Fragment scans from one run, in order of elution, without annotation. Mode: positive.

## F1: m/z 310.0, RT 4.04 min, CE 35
282.0 100
246.0 61
267.9 55
244.1 31
204.1 20
281.2 12
245.1 12
247.1 10
202.1 10
209.1 7
177.2 6
208.2 6
210.1 4
267.1 4

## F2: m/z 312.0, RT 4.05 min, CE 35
284.0 100
246.1 63
270.0 38
248.1 36
283.1 33
247.1 29
204.0 23
245.3 14
269.1 11
206.1 10
210.2 7
177.2 7
211.2 5
209.2 5

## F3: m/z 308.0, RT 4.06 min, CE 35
280.0 100
244.1 86
266.0 49
202.0 27
245.1 13
209.1 9
175.0 9
208.1 7
180.2 3
238.1 3

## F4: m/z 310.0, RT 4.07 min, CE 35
282.0 100
246.1 64
267.9 62
244.1 32
204.1 17
281.3 14
245.1 13
202.1 9
247.1 9
209.2 7
177.1 6
208.1 6
211.2 4
175.0 3

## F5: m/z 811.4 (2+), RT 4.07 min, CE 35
736.8 100
680.3 67
737.6 35
722.9 22
1165.5 18
788.3 16
666.2 13
793.7 11
802.2 9
1164.5 9
789.1 8
1222.6 8
681.4 8
1066.5 7

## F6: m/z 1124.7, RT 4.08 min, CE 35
1066.6 100
1065.5 26
1106.7 22
995.6 7
1105.8 7
1038.7 3

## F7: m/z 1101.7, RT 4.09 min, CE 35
665.2 100
1083.6 27
647.3 24
485.2 19
1043.4 16
607.2 12
486.3 9
891.4 7
391.1 6
892.6 6
339.1 5
970.5 5
504.1 5
632.2 4

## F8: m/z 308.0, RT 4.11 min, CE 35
280.0 100
244.1 86
265.9 60
202.0 30
245.1 12
175.0 10
209.2 9
208.1 9
237.9 4
180.1 3

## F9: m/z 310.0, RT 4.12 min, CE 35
282.0 100
246.1 64
267.9 59
244.1 33
204.1 19
281.3 18
245.1 15
202.0 11
247.1 10
209.2 6
177.1 6
208.2 5
210.1 4
203.2 3

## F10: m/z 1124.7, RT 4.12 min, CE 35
1066.6 100
1106.7 22
1065.7 17
1106.0 7
995.6 7
1038.6 4

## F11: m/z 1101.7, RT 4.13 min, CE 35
665.3 100
647.2 35
1083.6 30
1043.3 20
485.1 16
486.2 8
607.3 7
970.4 6
504.3 5
339.2 5
892.3 4
891.2 4
632.3 3

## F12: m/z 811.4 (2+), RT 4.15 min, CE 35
736.6 100
680.1 52
788.1 18
1164.5 16
722.7 14
1165.6 11
737.4 10
793.5 8
666.5 8
1065.5 7
681.0 7
665.8 7
1221.5 7
801.7 5

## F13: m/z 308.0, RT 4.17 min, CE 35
280.0 100
244.1 93
266.0 59
202.1 30
245.1 14
175.0 11
209.2 8
208.1 5
180.2 4
238.0 4

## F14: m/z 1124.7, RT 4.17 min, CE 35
1066.6 100
1106.6 25
1065.7 15
995.7 5
1038.7 4
1096.7 4

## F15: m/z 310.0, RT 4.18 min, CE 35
282.1 100
267.9 58
246.1 57
244.1 29
204.1 20
245.3 15
281.2 11
202.0 10
247.2 8
209.2 6
177.1 5
208.2 5
210.1 4
211.1 3

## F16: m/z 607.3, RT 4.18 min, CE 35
395.2 100
396.2 8
363.2 8
575.2 3

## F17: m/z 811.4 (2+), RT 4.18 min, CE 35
736.6 100
680.0 47
788.1 18
737.4 15
1164.5 14
722.6 14
666.1 14
1165.6 10
680.8 8
1065.4 6
801.7 6
1221.5 5
1222.6 5
728.0 5

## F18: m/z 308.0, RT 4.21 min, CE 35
280.0 100
244.1 94
265.9 59
202.0 27
245.1 11
209.2 9
175.2 9
208.1 7
180.2 3

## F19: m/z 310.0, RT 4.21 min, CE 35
282.0 100
246.1 59
267.9 58
244.1 29
204.1 19
245.2 14
202.0 11
247.1 9
280.9 7
177.1 6
209.1 5
208.3 5
175.1 4

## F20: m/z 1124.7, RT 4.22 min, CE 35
1066.6 100
1106.7 25
1065.8 17
995.6 5
1038.6 4
1096.7 4
1106.0 4
864.5 3

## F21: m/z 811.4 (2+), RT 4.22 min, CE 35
737.0 100
736.3 97
680.1 95
1164.5 28
666.1 23
788.5 19
787.9 18
723.0 17
793.6 17
1165.5 16
1221.5 14
1065.5 13
680.9 12
801.7 11

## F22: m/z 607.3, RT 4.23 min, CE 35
395.2 100
363.2 10
396.2 5

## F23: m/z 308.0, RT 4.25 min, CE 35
280.1 100
244.1 91
266.0 60
202.0 29
245.2 12
174.9 10
209.2 8
208.1 8
238.0 3

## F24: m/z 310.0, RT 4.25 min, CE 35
282.0 100
246.1 62
267.9 61
244.1 32
204.1 18
281.2 15
245.2 15
202.0 12
247.1 9
209.1 7
177.1 6
208.2 5
175.1 4
211.2 3

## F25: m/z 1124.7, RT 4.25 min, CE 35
1066.6 100
1106.7 26
1065.7 15
995.4 7
1096.6 5
1105.7 3

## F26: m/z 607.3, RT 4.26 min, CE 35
395.2 100
363.2 9
396.2 5

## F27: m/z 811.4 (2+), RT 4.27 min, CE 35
736.6 100
680.5 30
679.8 29
788.1 19
1164.5 17
722.6 14
666.1 14
737.4 12
1165.5 9
793.2 8
1065.4 7
1221.5 6
1222.5 5
727.6 4

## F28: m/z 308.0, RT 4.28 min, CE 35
280.0 100
244.0 82
266.0 52
202.0 25
245.1 11
209.1 10
175.0 8
208.1 7
180.2 3

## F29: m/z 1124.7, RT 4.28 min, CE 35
1066.6 100
1106.6 27
995.7 6
1038.7 4
1096.6 3

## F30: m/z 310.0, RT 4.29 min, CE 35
282.0 100
268.0 60
246.0 59
244.0 33
204.1 18
281.2 15
202.0 12
245.0 12
247.1 10
177.1 8
209.1 6
208.1 5
210.2 3
175.1 3

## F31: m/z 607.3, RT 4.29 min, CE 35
395.2 100
363.2 8
396.3 7

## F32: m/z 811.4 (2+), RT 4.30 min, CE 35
736.7 100
680.1 50
737.5 25
788.5 17
1165.5 16
666.5 13
681.0 12
793.6 10
722.7 9
1164.5 8
1222.5 7
1066.5 6
728.0 6
665.8 5

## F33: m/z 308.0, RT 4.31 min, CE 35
280.0 100
244.0 87
266.0 51
202.1 30
245.1 12
209.1 9
175.0 8
208.1 5
180.2 3

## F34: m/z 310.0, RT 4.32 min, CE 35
281.9 100
246.0 56
267.9 52
244.1 27
204.0 16
245.1 9
202.0 9
177.0 7
247.1 7
209.1 6
208.1 5
175.0 4

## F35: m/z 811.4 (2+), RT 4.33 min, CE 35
736.5 100
680.1 49
788.1 18
1164.5 16
722.6 13
666.1 13
737.4 10
1165.5 9
793.2 8
1065.4 7
1221.6 7
681.0 7
727.7 5
1222.6 4

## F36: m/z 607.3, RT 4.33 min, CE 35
395.2 100
363.3 9
396.2 6

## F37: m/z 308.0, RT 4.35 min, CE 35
279.9 100
244.1 88
265.9 60
202.0 28
245.1 14
209.2 9
208.1 8
175.1 7
180.2 3
238.1 3

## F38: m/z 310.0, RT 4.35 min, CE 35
282.0 100
268.0 63
246.0 62
244.0 32
204.1 18
281.2 13
245.0 12
202.0 10
247.1 9
209.1 7
177.1 6
208.1 4
210.1 3
267.1 3

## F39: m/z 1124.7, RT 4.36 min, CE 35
1066.6 100
1065.6 50
1106.6 29
1105.7 12
995.5 8
994.5 4
1038.7 4
1096.6 3

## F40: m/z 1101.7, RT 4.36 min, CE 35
665.3 100
647.3 33
1083.5 25
485.2 21
1043.4 19
607.3 11
339.2 8
891.4 7
892.3 7
486.1 6
970.4 6
504.1 6
988.5 6
1073.5 5

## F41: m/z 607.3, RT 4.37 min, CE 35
395.1 100
363.2 8
396.3 5

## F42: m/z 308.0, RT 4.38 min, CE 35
280.0 100
244.0 94
265.9 60
202.1 30
245.0 12
209.1 9
175.0 9
208.1 8
180.2 4
238.1 3

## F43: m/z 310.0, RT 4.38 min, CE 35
282.0 100
246.0 64
267.9 61
244.1 34
204.0 21
245.0 12
202.1 11
281.1 11
247.2 9
209.1 7
208.1 5
177.2 4
210.2 4
175.0 3

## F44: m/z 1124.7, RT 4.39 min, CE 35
1066.6 100
1065.7 79
1106.6 26
1105.7 18
995.6 6
994.6 6
1096.6 4
1038.6 4

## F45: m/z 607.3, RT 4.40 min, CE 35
395.2 100
363.2 9
396.3 5

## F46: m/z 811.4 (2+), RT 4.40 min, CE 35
736.6 100
680.5 34
679.7 24
788.1 19
737.4 16
1164.5 14
722.7 14
666.1 12
1165.5 12
1065.4 7
793.1 7
1221.6 6
1222.6 4
802.2 4

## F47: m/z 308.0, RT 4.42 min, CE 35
280.0 100
244.0 92
265.9 58
202.0 27
245.1 14
209.2 10
175.2 9
208.1 7
180.1 3

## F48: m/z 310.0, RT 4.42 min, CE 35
281.9 100
267.9 48
246.1 48
244.1 29
204.1 16
245.2 12
202.0 9
247.2 7
208.2 5
240.0 5
177.2 5
209.2 4
175.1 3
210.1 3

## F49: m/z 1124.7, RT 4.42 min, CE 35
1066.6 100
1065.6 50
1106.6 27
1105.7 11
995.6 7
994.5 5
1038.6 4
1096.6 4

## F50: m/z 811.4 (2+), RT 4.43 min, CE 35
736.7 100
680.1 52
737.5 18
788.1 17
1165.5 16
1164.5 13
722.6 13
680.9 11
666.4 10
728.0 8
665.8 7
1066.4 7
1065.4 7
788.9 6

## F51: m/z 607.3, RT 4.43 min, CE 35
395.2 100
363.1 9
396.2 5

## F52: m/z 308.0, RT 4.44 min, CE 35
280.0 100
244.1 93
266.0 57
202.0 28
245.2 13
175.0 9
209.1 8
208.2 7
238.0 4
180.1 3

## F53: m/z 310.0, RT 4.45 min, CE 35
282.1 100
246.1 60
268.0 46
244.1 31
204.1 18
202.0 9
281.1 9
245.1 8
247.1 8
209.2 5
177.0 5
267.1 4
175.0 4
210.2 3

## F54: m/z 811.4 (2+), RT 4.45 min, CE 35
736.6 100
680.1 56
737.4 23
788.1 19
1164.5 17
1165.6 14
722.6 14
793.9 11
681.0 11
1221.5 9
665.9 8
666.5 8
1065.5 8
802.0 6

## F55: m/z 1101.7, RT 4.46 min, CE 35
665.2 100
1083.5 32
647.2 30
485.2 19
1043.3 13
607.4 11
486.2 11
339.2 9
891.4 9
970.3 5
892.4 5
514.2 4
988.4 4
745.2 4

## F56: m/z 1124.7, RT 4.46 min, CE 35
1066.6 100
1065.8 48
1106.6 27
1105.8 11
995.6 8
1038.6 4
994.6 4
1096.6 4

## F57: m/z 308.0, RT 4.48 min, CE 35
280.0 100
244.0 78
265.9 52
202.0 23
245.1 13
209.1 10
175.1 9
208.1 7
180.2 3

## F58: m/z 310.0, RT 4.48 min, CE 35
281.9 100
267.9 55
246.1 52
244.1 27
204.0 19
245.2 12
202.0 10
209.2 8
247.1 7
208.1 4
175.0 4
239.9 4
177.1 4

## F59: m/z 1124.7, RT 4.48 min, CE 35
1066.6 100
1065.6 74
1106.6 26
1105.6 18
995.6 7
994.6 6
1038.6 4
1096.6 4

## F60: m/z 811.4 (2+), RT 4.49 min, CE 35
736.7 100
680.5 41
737.5 24
679.8 21
1165.5 18
666.2 16
788.1 15
723.3 13
722.6 11
1164.4 10
793.5 8
1222.6 8
802.0 8
789.0 8

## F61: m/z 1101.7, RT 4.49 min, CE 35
665.3 100
647.3 34
1083.6 33
485.2 19
1043.3 16
607.3 11
486.1 8
970.4 8
339.3 7
891.5 5
859.3 5
504.3 5
892.3 5
745.3 4

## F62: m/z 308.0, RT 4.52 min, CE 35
280.0 100
244.0 84
265.9 52
202.1 27
245.1 13
209.2 9
175.2 8
208.1 8

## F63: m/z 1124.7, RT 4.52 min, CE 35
1066.6 100
1065.6 30
1106.6 25
1105.8 7
995.5 6
1096.7 4
1038.6 4
994.6 3

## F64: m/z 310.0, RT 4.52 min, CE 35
282.0 100
246.1 58
267.9 56
244.1 31
204.1 19
245.3 13
202.0 10
247.1 8
280.9 7
209.1 6
177.0 5
208.2 5
175.1 3

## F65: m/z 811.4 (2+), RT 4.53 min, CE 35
736.6 100
680.1 54
788.1 18
1164.4 16
666.1 15
737.4 13
1165.5 10
723.1 8
793.2 8
722.3 7
1065.4 7
801.8 7
1221.5 7
681.0 5

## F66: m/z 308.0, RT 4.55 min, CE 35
280.0 100
244.1 94
266.0 33
202.0 32
245.1 13
175.0 10
209.1 10
208.1 8
238.0 3
180.1 3

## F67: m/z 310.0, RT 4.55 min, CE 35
282.0 100
246.1 55
268.1 42
244.0 26
204.0 15
202.0 10
245.1 9
267.5 9
247.1 7
209.1 6
177.0 5
208.1 5
211.2 3
175.1 3

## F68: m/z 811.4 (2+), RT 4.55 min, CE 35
736.6 100
680.5 39
737.4 20
679.8 15
788.1 15
1164.5 13
1165.5 12
666.1 12
723.0 11
1065.5 7
801.8 6
722.3 6
1221.5 6
727.6 5

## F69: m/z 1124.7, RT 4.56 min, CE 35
1066.7 100
1106.6 27
1066.1 24
995.6 9
1038.4 5
1096.7 4
899.5 3

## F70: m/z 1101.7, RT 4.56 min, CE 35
665.3 100
647.2 27
1083.7 23
1043.3 18
485.3 18
892.4 9
339.1 8
891.4 8
504.3 7
607.6 6
970.5 6
988.3 5
486.3 5
536.1 5

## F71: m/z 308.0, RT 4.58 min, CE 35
280.0 100
244.1 89
265.9 56
202.0 27
245.1 14
209.1 9
175.1 7
208.1 6

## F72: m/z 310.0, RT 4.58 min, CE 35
282.0 100
246.1 61
267.9 57
244.1 28
204.0 20
281.1 12
245.2 12
202.0 11
247.1 9
209.1 8
177.1 5
211.3 4
208.2 4
210.2 3

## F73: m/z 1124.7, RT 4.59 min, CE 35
1066.6 100
1065.8 32
1106.6 25
1105.8 8
995.6 8
1096.5 4
1038.6 4

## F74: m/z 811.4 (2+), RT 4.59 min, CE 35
736.6 100
680.5 33
679.8 23
788.1 21
737.4 17
1164.5 16
722.6 13
1165.5 11
666.5 10
793.2 7
1065.4 7
665.8 6
801.7 6
1222.6 5

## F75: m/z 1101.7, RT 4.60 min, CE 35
665.2 100
647.2 30
1083.6 25
485.2 18
1043.3 16
486.2 9
607.4 8
892.3 6
891.3 5
970.6 4
514.2 4
504.2 4
372.3 4

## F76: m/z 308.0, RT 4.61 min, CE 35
280.0 100
244.1 90
265.9 54
202.1 29
245.1 13
209.1 10
175.0 8
208.1 7
180.1 4
238.1 3

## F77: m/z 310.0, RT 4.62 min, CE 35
281.9 100
267.9 54
246.1 52
244.0 26
204.0 15
245.1 10
202.1 8
247.1 7
209.1 6
177.1 5
208.2 4
210.1 3
240.0 3
211.1 3

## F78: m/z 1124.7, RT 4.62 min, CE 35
1066.5 100
1106.6 23
995.6 7
1038.7 4
1096.6 3

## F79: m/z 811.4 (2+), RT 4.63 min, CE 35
736.6 100
680.1 50
737.5 28
1165.5 20
788.3 18
722.6 16
666.1 14
681.0 13
1164.5 12
793.3 8
801.8 7
1166.5 7
1066.5 6
1221.6 5

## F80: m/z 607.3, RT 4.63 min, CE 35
395.2 100
363.1 9
396.3 6
575.3 4

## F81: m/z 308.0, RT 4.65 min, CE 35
280.0 100
244.1 92
266.0 58
202.1 23
209.1 9
208.2 7
245.1 7
167.1 4
175.1 4
238.2 4
239.9 4

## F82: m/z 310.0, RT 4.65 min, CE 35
282.0 100
246.1 58
267.9 56
244.1 31
204.0 20
245.1 11
202.0 9
281.2 7
247.1 7
209.2 7
177.1 5
208.1 4
175.1 4
211.1 4

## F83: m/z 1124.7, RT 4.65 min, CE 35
1066.6 100
1065.7 59
1106.6 26
1105.6 14
995.6 8
994.5 5
1038.6 4
1096.6 4

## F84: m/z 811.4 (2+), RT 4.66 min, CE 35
736.6 100
680.0 51
666.1 17
1164.5 15
788.5 14
737.4 13
1165.5 11
787.8 8
793.2 8
722.4 8
1065.5 7
1221.6 7
723.0 7
680.9 7

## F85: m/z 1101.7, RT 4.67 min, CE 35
665.2 100
647.2 29
1083.6 27
1043.3 17
485.2 14
607.3 10
504.2 7
891.4 7
339.1 6
486.2 5
892.5 5
1073.4 5
970.5 5
988.5 4

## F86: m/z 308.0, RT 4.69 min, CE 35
280.0 100
244.1 88
266.0 51
202.1 28
245.1 13
175.0 9
209.2 9
208.2 7
238.0 3
180.1 3

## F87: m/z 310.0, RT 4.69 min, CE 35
281.9 100
246.1 60
267.9 48
244.1 30
204.1 19
202.1 11
245.1 10
247.2 9
209.1 6
177.2 6
208.2 5
240.0 4
175.1 4
210.1 3

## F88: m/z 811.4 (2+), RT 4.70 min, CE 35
736.6 100
680.4 43
737.4 22
679.8 22
788.2 20
722.6 16
1164.5 14
1165.5 12
666.2 11
789.0 7
1066.5 7
801.8 7
794.0 6
793.1 6

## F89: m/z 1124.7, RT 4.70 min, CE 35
1066.5 100
1106.6 26
1065.7 9
995.6 8
1096.7 5
1038.6 4

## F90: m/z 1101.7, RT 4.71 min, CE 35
665.2 100
1083.5 27
647.3 24
1043.4 21
485.3 12
486.3 9
607.4 8
504.3 7
970.3 7
339.0 6
892.3 5
891.4 5
632.3 5
988.5 4

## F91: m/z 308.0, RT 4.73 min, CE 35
279.9 100
244.1 89
265.9 59
202.0 29
245.1 11
208.1 10
175.2 9
209.2 9
180.1 5

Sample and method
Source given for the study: Arabidopsis thaliana
MS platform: LTQ-FT (Thermo Fisher Scientific)
Sample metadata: isolate: KDRI2022_SE20_AT0001; organism: Arabidopsis thaliana; tissue: leaf; genotype: wild-type
Data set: Arabidopsis thaliana leaf metabolite analysis for a software test
